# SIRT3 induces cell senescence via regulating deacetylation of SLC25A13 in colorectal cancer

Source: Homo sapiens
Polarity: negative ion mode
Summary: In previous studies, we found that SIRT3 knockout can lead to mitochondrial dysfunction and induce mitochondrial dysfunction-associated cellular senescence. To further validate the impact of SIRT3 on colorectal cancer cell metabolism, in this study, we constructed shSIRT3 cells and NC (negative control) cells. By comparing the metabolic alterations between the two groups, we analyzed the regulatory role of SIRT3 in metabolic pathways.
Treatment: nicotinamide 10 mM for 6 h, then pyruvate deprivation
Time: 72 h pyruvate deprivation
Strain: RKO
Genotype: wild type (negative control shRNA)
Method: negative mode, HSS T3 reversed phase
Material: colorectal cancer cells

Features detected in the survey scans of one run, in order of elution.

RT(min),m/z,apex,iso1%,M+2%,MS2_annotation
12.19,99.9239,2.5e6,-,-,
12.21,100.9317,4.2e6,-,-,
12.24,132.9216,2.3e6,-,-,
12.29,144.9216,1.3e7,-,-,
12.29,100.9317,4.1e6,-,-,
12.31,116.9190,4.1e6,-,-,
12.33,233.1533,2.3e6,17,-,
12.39,452.2766,4.3e6,30,4,LPE 16:0; C21H44NO7P [M-H]-
12.43,478.2920,3.7e6,26,4,LPE 18:1; C23H46NO7P [M-H]-
12.44,433.1386,2.4e6,-,-,
12.44,99.9239,2.3e6,-,-,
12.49,84.0072,2.1e6,-,-,
12.52,134.0453,2.0e6,-,-,
12.54,128.0334,5.3e6,-,-,
12.59,100.9317,3.9e6,-,-,
12.59,112.9837,2.2e6,-,-,
12.61,84.0072,2.5e6,-,-,
12.62,89.0225,7.8e6,-,-,
12.62,249.1483,3.7e6,17,-,C15H21O3-
12.66,144.9215,1.0e7,-,-,
12.74,144.9215,1.0e7,-,-,
12.74,319.2264,3.1e6,22,-,C20H31O3-
12.76,128.0334,4.4e6,-,-,
12.81,144.9216,1.2e7,-,-,
12.81,132.9215,1.9e6,-,-,
12.82,134.0453,2.0e6,-,-,
12.87,128.0334,5.5e6,-,-,
12.87,134.0453,1.9e6,-,-,
12.97,100.9317,3.3e6,-,-,
13.01,327.2316,4.1e6,26,-,
13.04,100.9317,3.1e6,-,-,
13.07,106.0392,3.2e7,6,-,
13.09,144.9216,1.3e7,-,-,
13.11,271.2268,2.1e7,17,-,C16H31O3-
13.12,478.2920,2.6e6,26,-,LPE 18:1; C23H46NO7P [M-H]-
13.17,403.1565,4.1e6,29,-,
13.17,376.2479,1.9e6,18,-,C22H34NO4-
13.19,303.2316,1.1e7,21,2,C20H32O2 [M-H]-
13.19,145.0501,3.6e6,-,-,
13.19,392.2428,2.3e6,28,-,
13.19,374.2321,1.9e6,25,-,
13.21,107.0344,4.2e6,6,-,
13.21,131.0346,2.3e6,-,-,
13.21,134.0453,1.9e6,-,-,
13.22,115.9188,8.0e7,-,-,
13.22,144.9216,3.5e7,1,1,
13.22,297.2422,2.0e7,18,2,
13.22,116.9266,1.7e7,-,-,
13.22,100.9317,1.2e7,-,-,
13.22,116.9190,9.4e6,8,5,
13.22,132.9216,6.0e6,-,-,
13.22,99.9239,4.6e6,-,-,
13.22,342.2271,4.5e6,20,-,C18H32NO5-
13.22,145.9217,4.4e6,8,-,
13.22,113.9244,4.1e6,-,-,
13.22,117.9172,2.5e6,-,-,
13.22,326.2322,2.4e6,-,-,
13.22,324.2166,2.2e6,-,-,C18H30NO4-
13.24,409.2003,5.8e6,33,5,C25H29O5-
13.24,253.2160,2.4e6,14,-,
13.25,128.0334,4.0e6,-,-,
13.27,353.1411,2.9e6,21,-,
13.29,83.0232,5.1e6,-,-,
13.35,379.1566,3.1e6,23,-,
13.37,144.9216,2.1e7,-,-,
13.37,116.9190,5.9e6,-,-,
13.45,325.1829,4.0e7,19,5,C18H29O3S-
13.45,311.1674,2.1e7,17,4,C17H27O3S-
13.45,473.2807,1.6e7,31,5,C28H42O4P-
13.45,297.1516,7.0e6,19,-,
13.45,339.1984,5.5e6,21,-,
13.45,293.1781,2.4e6,-,-,
13.47,231.9303,1.6e7,-,-,
13.47,342.8534,1.0e7,-,-,
13.47,189.9300,6.4e6,-,-,
13.47,888.6208,5.2e6,50,21,
13.47,337.8610,4.8e6,-,-,
13.47,362.8739,4.3e6,25,-,
13.47,260.9151,2.7e6,-,-,
13.47,351.8660,2.4e6,-,-,
13.47,148.9372,2.0e6,-,-,
13.48,478.2922,4.4e7,26,4,LPE 18:1; C23H46NO7P [M-H]-
13.48,192.9272,1.8e7,-,-,
13.48,436.2816,1.5e7,25,3,C21H43NO6P-
13.48,599.3180,1.3e7,29,5,LPI 18:0; C27H53O12P [M-H]-
13.48,174.9544,9.5e6,-,-,
13.48,338.8575,7.6e6,-,-,
13.48,194.9227,7.2e6,-,-,
13.48,834.5261,6.7e6,52,17,PS 40:6; C46H78NO10P [M-H]-
13.48,452.2766,5.8e6,25,-,LPE 16:0; C21H44NO7P [M-H]-
13.48,883.5310,5.8e6,59,-,PI 38:5; C47H81O13P [M-H]-
13.48,885.5458,4.9e6,43,19,
13.48,597.3023,4.6e6,34,-,LPI 18:1; C27H51O12P [M-H]-
13.48,747.5630,4.5e6,44,12,
13.48,774.5260,4.3e6,53,-,PC 32:2; C40H76NO8P [M+HCOO]-
13.48,509.2864,4.1e6,26,-,
13.48,89.9238,3.9e6,-,-,
13.48,776.5413,3.9e6,38,-,
13.48,619.2864,3.8e6,28,-,
13.48,805.5763,3.3e6,28,6,
13.48,209.9175,3.2e6,-,-,
13.48,802.5572,3.1e6,50,-,PC 34:2; C42H80NO8P [M+HCOO]-
13.48,857.5152,3.0e6,64,26,
13.48,540.3287,2.9e6,26,-,
13.48,92.9271,2.7e6,-,-,
13.48,146.9214,2.6e6,-,-,
13.48,748.5091,2.6e6,40,14,C38H74NO8P [M+HCOO]-
13.48,483.2710,2.4e6,20,11,
13.48,146.9641,2.3e6,-,-,
13.48,786.5262,2.1e6,52,25,
13.51,207.9171,5.4e6,-,-,
13.51,197.8882,3.5e6,-,-,
13.51,159.8850,2.2e6,-,-,
13.53,224.9074,1.4e7,1,28,
13.53,132.8660,5.7e6,-,-,
13.53,146.9367,5.5e6,-,-,
13.53,134.8631,3.2e6,-,-,
13.54,187.8594,3.3e6,-,-,
13.54,104.9261,2.5e6,-,-,
13.54,189.8564,2.1e6,-,-,
13.56,214.8785,1.2e7,-,-,
13.56,336.8573,7.9e6,-,-,
13.56,103.9183,4.4e6,3,-,
13.56,216.8755,3.8e6,-,-,
13.57,190.9268,2.6e7,3,-,
13.59,116.9267,6.1e6,-,-,
13.64,307.8547,3.2e6,-,-,
13.64,195.9044,2.0e6,-,-,
13.64,308.8628,1.9e6,6,-,
13.65,241.8977,2.2e7,2,-,
13.69,134.0453,1.9e6,-,-,
13.72,243.8980,7.1e6,-,-,
13.72,245.8935,2.7e6,-,-,
13.72,215.8670,2.7e6,-,-,
13.72,252.9151,2.5e6,-,-,
13.73,259.8765,2.5e6,-,-,
13.73,276.8666,2.3e6,-,-,
13.73,249.8476,2.0e6,-,-,
13.75,99.9239,4.7e6,-,-,
13.75,161.9118,2.7e6,-,-,
13.77,144.9216,5.4e6,-,-,
13.77,100.9317,2.0e6,-,-,
13.78,173.9244,4.0e6,3,3,
13.78,207.8352,2.9e6,-,-,
13.78,116.9193,1.8e6,-,-,
13.80,197.8063,4.7e6,-,-,
13.80,195.8092,4.1e6,-,-,
13.80,199.8034,2.3e6,-,-,
13.81,290.8525,6.3e6,14,3,
13.81,134.8927,4.2e6,-,-,
13.81,132.9216,2.2e6,-,-,
13.83,116.9266,2.8e8,0,3,
13.83,216.8523,3.6e7,-,-,
13.83,117.9267,3.2e7,7,1,
13.83,115.9189,3.0e7,6,3,
13.83,114.9322,1.4e7,-,-,
13.83,144.9216,1.2e7,-,-,
13.83,316.7772,9.2e6,25,13,
13.83,99.9239,8.2e6,-,-,
13.83,217.8524,8.1e6,5,3,
13.83,112.9837,7.2e6,-,-,
13.83,261.8498,5.2e6,13,4,
13.83,100.9317,3.9e6,-,-,
13.83,214.8578,3.7e6,-,-,
13.83,200.8572,2.7e6,-,-,
13.83,416.7022,2.4e6,37,-,
13.83,199.8494,2.3e6,-,-,
13.83,218.8512,2.1e6,-,-,
13.91,631.9358,4.1e6,36,-,
13.93,89.0225,1.1e7,-,-,
13.94,579.0248,1.4e7,18,5,Uridine 5'-diphosphoglucuronic acid; C15H22N2O18P2 [M-H]-
14.01,103.9183,2.2e6,-,-,
14.17,89.0225,1.4e7,-,-,
14.19,101.0225,1.9e6,-,-,
14.29,88.9862,4.8e6,-,-,
14.37,101.0225,1.9e6,-,-,
14.39,88.9862,7.9e6,-,-,
14.44,134.0453,1.8e6,-,-,
14.45,101.0225,1.8e6,-,-,
14.47,88.9862,8.4e6,-,-,
14.75,88.9862,1.1e7,-,-,
14.77,89.0225,1.7e7,-,-,
14.83,101.0225,1.8e6,-,-,
14.92,89.0225,1.7e7,-,-,
